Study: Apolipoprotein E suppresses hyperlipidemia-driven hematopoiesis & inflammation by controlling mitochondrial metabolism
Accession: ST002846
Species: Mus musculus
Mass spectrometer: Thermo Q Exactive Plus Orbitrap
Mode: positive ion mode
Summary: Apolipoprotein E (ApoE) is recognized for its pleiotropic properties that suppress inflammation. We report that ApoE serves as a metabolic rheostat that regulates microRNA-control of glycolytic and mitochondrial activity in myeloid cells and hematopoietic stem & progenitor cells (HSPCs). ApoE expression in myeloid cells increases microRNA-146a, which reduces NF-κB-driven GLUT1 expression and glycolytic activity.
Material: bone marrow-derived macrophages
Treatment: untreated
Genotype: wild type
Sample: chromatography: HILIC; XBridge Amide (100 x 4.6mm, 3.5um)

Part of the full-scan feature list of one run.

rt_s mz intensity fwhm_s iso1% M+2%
176 417.300 5.9e5 8 - -
176 502.341 5.3e5 10 - -
176 384.347 4.7e5 11 - -
176 532.351 4.7e5 10 - -
176 522.250 4.4e5 7 - -
176 810.527 4.2e5 8 - -
176 484.254 4.1e5 7 - -
176 388.342 4.0e5 8 - -
176 398.363 3.7e5 8 - -
176 340.293 3.3e5 8 - -
176 416.337 3.1e5 8 - -
176 821.530 2.9e5 10 - -
176 468.441 2.9e5 10 - -
176 100.076 2.8e5 7 - -
176 463.131 2.7e5 7 - -
178 344.280 1.8e6 11 - -
178 424.306 1.5e6 10 27 -
178 127.112 1.5e6 13 - -
178 342.300 1.4e6 11 23 -
178 440.410 1.2e6 8 20 -
178 358.295 1.1e6 13 - -
178 407.279 1.1e6 10 - -
178 366.228 1.0e6 10 - -
178 325.274 9.1e5 8 - -
178 436.269 8.4e5 10 - -
178 672.342 7.5e5 16 33 -
178 419.283 6.6e5 7 - -
178 404.337 6.5e5 11 - -
178 308.144 5.9e5 8 - -
178 387.310 5.2e5 5 - -
178 538.520 5.0e5 8 - -
178 536.504 4.6e5 7 - -
178 111.117 3.6e5 7 - -
178 371.316 3.4e5 8 - -
178 414.358 3.2e5 8 - -
180 386.327 1.7e6 11 25 -
180 360.181 1.7e6 10 23 -
180 814.519 1.6e6 7 - -
180 297.243 1.5e6 13 - -
180 279.159 1.3e6 10 - -
180 169.159 1.2e6 15 - -
180 675.675 1.2e6 8 - -
180 430.243 1.2e6 8 - -
180 328.285 1.1e6 10 - -
180 209.178 9.8e5 8 - -
180 343.154 9.8e5 8 - -
180 438.285 9.2e5 11 - -
180 173.133 9.1e5 8 - -
180 374.290 8.6e5 10 - -
180 191.143 8.5e5 8 - -
180 113.096 8.5e5 15 - -
180 723.660 8.4e5 7 - -
180 208.170 7.7e5 7 - -
180 443.277 7.6e5 8 - -
180 299.162 7.5e5 8 - -
180 341.305 7.4e5 8 - -
180 155.143 6.9e5 23 - -
180 360.274 6.8e5 11 - -
180 163.075 6.8e5 8 - -
180 163.148 6.1e5 8 - -
180 474.308 5.8e5 15 - -
180 388.306 5.8e5 16 - -
180 460.293 5.7e5 10 - -
180 418.316 5.5e5 10 - -
180 372.274 5.2e5 5 - -
180 329.154 3.7e5 7 - -
180 386.290 3.5e5 7 - -
180 647.459 3.0e5 11 - -
181 316.248 1.8e6 13 - -
181 422.384 1.8e6 8 - -
181 424.283 1.8e6 8 - -
181 355.224 1.6e6 10 - -
181 354.337 1.6e6 10 - -
181 444.380 1.1e6 5 - -
181 378.358 1.0e6 10 - -
181 369.352 8.4e5 16 - -
181 183.138 8.1e5 20 - -
181 372.311 8.1e5 11 - -
181 370.295 7.8e5 8 - -
181 346.295 7.4e5 10 - -
181 311.258 7.3e5 11 - -
181 329.268 7.1e5 8 - -
181 123.117 6.2e5 31 - -
181 355.283 5.9e5 8 - -
181 368.316 5.3e5 10 - -
181 430.257 5.3e5 7 - -
181 358.259 5.2e5 8 - -
181 524.453 5.1e5 7 - -
181 185.154 4.8e5 18 - -
181 330.301 3.9e5 8 - -
183 473.324 1.8e6 7 - -
183 269.100 1.3e6 11 - -
183 457.350 1.2e6 8 - -
183 385.293 1.2e6 8 - -
183 251.201 1.1e6 11 - -
183 301.237 1.1e6 16 - -
183 531.366 1.0e6 8 - -
183 575.392 9.4e5 7 - -
183 429.297 9.1e5 7 - -
183 281.248 8.4e5 8 - -
183 318.243 8.3e5 8 - -
183 378.213 8.2e5 8 - -
183 487.340 7.5e5 7 - -
183 421.317 7.4e5 11 - -
183 346.259 7.0e5 20 - -
183 324.254 6.9e5 10 - -
183 307.167 6.4e5 7 - -
183 402.285 5.9e5 8 - -
183 316.285 5.7e5 7 - -
183 343.284 5.6e5 7 - -
183 348.274 5.4e5 18 - -
183 612.504 5.3e5 10 - -
183 337.274 5.3e5 11 - -
183 313.274 5.1e5 11 - -
183 169.122 4.8e5 34 - -
183 390.322 4.0e5 13 - -
183 291.193 3.8e5 7 - -
185 277.143 1.7e6 8 - -
185 356.279 1.7e6 10 - -
185 312.181 1.5e6 8 - -
185 322.259 1.4e6 10 - -
185 381.316 1.4e6 8 - -
185 599.390 1.3e6 10 - -
185 449.287 1.2e6 10 - -
185 383.364 1.2e6 7 - -
185 619.417 1.2e6 8 - -
185 319.284 1.2e6 10 - -
185 334.295 1.2e6 7 - -
185 501.376 1.2e6 7 - -
185 399.308 1.1e6 7 - -
185 328.321 1.1e6 8 - -
185 98.320 1.1e6 10 - -
185 314.232 1.1e6 11 - -
185 149.023 9.9e5 16 - -
185 333.300 9.8e5 8 - -
185 318.263 9.6e5 10 - -
185 363.305 9.5e5 5 - -
185 267.232 9.4e5 10 - -
185 223.169 9.0e5 10 - -
185 237.185 9.0e5 11 - -
185 502.375 8.9e5 7 - -
185 285.242 8.7e5 11 - -
185 330.227 8.4e5 16 - -
185 545.402 8.2e5 7 - -
185 299.258 8.1e5 10 - -
185 358.331 7.9e5 11 - -
185 288.253 7.8e5 8 - -
185 448.254 7.7e5 16 - -
185 311.221 7.6e5 8 - -
185 364.306 7.4e5 10 - -
185 352.248 7.3e5 7 - -
185 458.347 6.8e5 7 - -
185 298.238 6.8e5 7 - -
185 346.222 6.4e5 28 - -
185 331.284 6.4e5 7 - -
185 297.206 6.3e5 7 - -
185 460.271 6.0e5 7 - -
185 414.321 5.9e5 8 - -
185 341.268 5.1e5 7 - -
185 362.290 5.1e5 13 - -
185 302.269 5.0e5 7 - -
186 493.313 1.8e6 10 - -
186 303.253 1.8e6 8 - -
186 475.303 1.8e6 8 - -
186 693.453 1.7e6 7 - -
186 531.387 1.5e6 7 - -
186 357.300 1.5e6 10 - -
186 642.514 1.4e6 8 - -
186 517.371 1.3e6 8 - -
186 321.227 1.3e6 8 - -
186 271.227 1.3e6 10 - -
186 277.128 1.2e6 8 - -
186 431.277 1.2e6 7 - -
186 300.290 1.2e6 7 - -
186 686.540 1.2e6 5 - -
186 459.329 1.2e6 7 - -
186 330.264 1.2e6 13 - -
186 302.196 1.1e6 18 - -
186 360.238 1.0e6 15 - -
186 387.272 9.9e5 8 - -
186 376.234 9.9e5 20 - -
186 575.413 9.6e5 7 - -
186 283.190 9.0e5 10 - -
186 313.237 8.7e5 13 - -
186 415.303 8.7e5 7 - -
186 416.212 8.6e5 15 - -
186 352.233 8.3e5 7 - -
186 494.296 8.1e5 13 - -
186 332.243 7.6e5 15 - -
186 506.296 7.3e5 10 - -
186 420.259 7.3e5 16 - -
186 546.400 7.1e5 10 - -
186 478.301 6.6e5 11 - -
186 327.253 6.1e5 15 - -
186 371.278 6.0e5 11 - -
186 352.160 5.9e5 8 - -
186 418.280 5.7e5 18 - -
186 436.254 5.4e5 15 - -
186 462.270 5.1e5 7 - -
186 508.312 5.0e5 16 - -
186 374.253 5.0e5 18 - -
186 415.245 4.4e5 7 - -
188 230.175 1.8e6 10 - -
188 272.186 1.7e6 10 - -
188 537.340 1.7e6 8 - -
188 294.155 1.7e6 8 - -
188 716.550 1.6e6 7 - -
188 308.207 1.6e6 10 - -
188 332.279 1.6e6 10 - -
188 242.211 1.6e6 10 - -
188 213.149 1.5e6 11 - -
188 625.391 1.2e6 8 - -
188 239.201 1.2e6 11 - -
188 255.159 1.1e6 11 - -
188 434.275 1.1e6 13 - -
188 432.238 1.0e6 8 - -
188 289.237 1.0e6 10 - -
188 321.278 9.5e5 11 - -
188 581.366 9.5e5 8 - -
188 461.288 9.5e5 10 - -
188 503.356 9.2e5 8 - -
188 294.264 8.6e5 8 - -
188 760.575 8.6e5 7 - -
188 359.183 8.0e5 11 - -
188 547.382 8.0e5 7 - -
188 352.269 8.0e5 8 - -
188 561.397 7.9e5 8 - -
188 257.211 7.1e5 13 - -
188 446.274 6.2e5 11 - -
188 123.055 5.8e5 65 - -
188 404.263 5.5e5 16 - -
188 281.211 5.4e5 18 - -
188 490.301 4.9e5 11 - -
188 135.117 4.5e5 15 - -
188 129.091 4.1e5 18 - -
189 702.534 1.5e6 8 - -
189 436.399 1.5e6 8 - -
189 249.206 1.4e6 10 - -
189 266.233 1.2e6 10 - -
189 384.772 1.2e6 8 - -
189 354.285 1.1e6 16 - -
189 274.084 1.1e6 7 - -
189 723.463 1.1e6 8 - -
189 505.314 1.1e6 10 - -
189 284.149 1.0e6 8 - -
189 280.248 1.0e6 8 - -
189 350.290 8.8e5 11 - -
189 195.138 8.1e5 23 - -
189 158.154 7.7e5 8 - -
189 299.221 7.1e5 20 - -
189 283.263 6.1e5 7 - -
189 323.161 5.0e5 10 - -
189 322.222 4.7e5 13 - -
189 243.196 4.7e5 11 - -
189 362.254 4.3e5 26 - -
191 305.269 1.5e6 13 - -
191 528.410 1.2e6 8 - -
191 549.341 1.2e6 8 - -
191 267.195 1.1e6 11 - -
191 121.065 1.1e6 8 - -
191 307.175 9.6e5 8 - -
191 292.248 9.1e5 8 - -
191 225.185 8.2e5 10 - -
191 336.238 8.2e5 8 - -
191 344.243 8.0e5 16 - -
191 216.159 7.7e5 8 - -
191 450.270 7.2e5 18 - -
191 331.131 7.2e5 8 - -
191 308.185 6.8e5 7 - -
191 669.418 6.8e5 7 - -
191 304.248 5.8e5 10 - -
191 239.128 5.5e5 8 - -
191 394.244 5.0e5 26 - -
191 299.185 4.8e5 21 - -
191 367.210 3.7e5 11 - -
193 291.253 1.8e6 11 - -
193 709.448 1.8e6 8 40 -
193 732.545 1.8e6 8 - -
193 695.432 1.8e6 7 35 -
193 776.571 1.7e6 7 - -
193 718.530 1.5e6 5 - -
193 568.457 1.3e6 7 - -
193 572.436 1.3e6 7 - -
193 753.474 1.2e6 8 - -
193 739.458 1.1e6 7 - -
193 746.561 1.1e6 8 - -
193 343.210 1.1e6 15 - -
193 364.233 8.9e5 11 - -
193 797.499 8.9e5 7 - -
193 593.366 8.7e5 7 - -
193 792.571 8.6e5 13 - -
193 309.146 8.3e5 10 - -
193 479.284 8.1e5 7 - -
193 392.228 8.0e5 10 - -
193 616.462 7.9e5 7 - -
193 334.259 7.8e5 18 - -
193 253.180 7.5e5 10 - -
193 304.212 7.4e5 20 - -
193 280.212 7.2e5 15 - -
193 244.227 7.1e5 8 - -
193 211.169 6.5e5 18 - -
193 410.238 6.4e5 11 - -
193 97.065 6.1e5 20 - -
193 199.133 5.8e5 21 - -
193 336.274 5.3e5 11 - -
193 301.200 4.7e5 18 - -
193 315.253 4.6e5 15 - -
193 318.191 4.5e5 25 - -
193 369.226 4.5e5 16 - -
193 348.201 4.0e5 13 - -
194 279.217 1.8e6 11 - -
194 218.154 1.6e6 8 - -
194 230.139 1.6e6 10 - -
194 101.060 1.4e6 13 - -
194 252.217 1.3e6 8 - -
194 279.093 1.2e6 7 - -
194 817.469 1.2e6 7 - -
194 340.269 1.1e6 13 - -
194 235.190 1.0e6 8 - -
194 227.128 1.0e6 13 - -
194 269.175 9.9e5 28 - -
194 274.202 9.9e5 16 - -
194 243.159 9.2e5 10 - -
194 268.139 8.2e5 8 - -
194 438.270 7.6e5 12 - -
194 454.264 7.5e5 10 - -
194 264.181 7.5e5 12 - -
194 137.096 7.3e5 26 - -
194 213.112 7.2e5 13 - -
194 251.164 7.0e5 13 - -
194 309.206 6.8e5 15 - -
194 320.243 6.6e5 16 - -
194 312.165 6.2e5 7 - -
194 293.138 6.0e5 8 - -
194 452.285 5.9e5 12 - -
194 290.233 5.4e5 10 - -
194 276.181 5.1e5 10 - -
194 459.199 5.1e5 20 - -
194 207.174 5.0e5 12 - -
194 406.243 5.0e5 12 - -
194 205.143 4.6e5 8 - -
194 463.342 4.5e5 7 - -
194 308.243 4.4e5 13 - -
194 229.180 3.9e5 7 - -
194 353.232 3.9e5 20 - -
194 256.191 3.8e5 15 - -
194 99.044 3.5e5 18 - -
194 306.227 3.5e5 13 - -
196 320.207 1.5e6 13 - -
196 277.237 1.4e6 10 - -
196 296.207 1.3e6 12 - -
196 328.175 1.2e6 8 - -
196 332.206 8.1e5 15 - -
196 257.175 7.7e5 10 - -
196 197.154 6.1e5 13 - -
196 442.337 5.9e5 7 - -
196 279.180 5.8e5 8 - -
196 185.117 5.0e5 13 - -
196 262.165 4.5e5 8 - -
196 167.107 4.3e5 15 - -
196 463.267 4.0e5 7 - -
196 179.143 2.7e5 12 - -
198 273.110 1.2e6 10 - -
198 216.123 1.0e6 8 - -
198 260.186 8.8e5 13 - -
198 257.136 6.5e5 8 - -
198 139.075 3.8e5 20 - -
199 288.180 1.6e6 10 - -
199 287.222 1.6e6 15 - -
199 329.194 1.4e6 12 - -
199 263.222 1.4e6 10 - -
199 334.222 1.0e6 12 - -
199 254.160 9.9e5 8 - -
199 441.131 7.7e5 12 - -
199 345.167 7.0e5 10 - -
199 390.248 6.0e5 16 - -
199 292.212 5.6e5 8 - -
199 285.169 5.4e5 15 - -
199 171.102 4.9e5 18 - -
199 327.216 4.6e5 20 - -
199 341.136 4.6e5 10 - -
199 263.185 4.5e5 16 - -
199 383.204 4.4e5 10 - -
199 245.211 4.4e5 7 - -
199 153.091 4.2e5 18 - -
199 207.138 4.1e5 8 - -
199 317.136 3.8e5 8 - -
199 125.096 3.6e5 12 - -
199 227.200 3.5e5 7 - -
199 143.107 3.4e5 13 - -
199 419.263 3.3e5 16 - -
199 311.149 3.1e5 8 - -
199 289.201 2.9e5 15 - -
199 199.999 2.3e5 15 - -
199 361.222 2.3e5 12 - -
199 177.127 1.8e5 8 - -
201 231.159 1.8e6 8 - -
201 229.141 1.6e6 8 - -
201 378.248 1.6e6 13 - -
201 208.170 1.3e6 7 - -
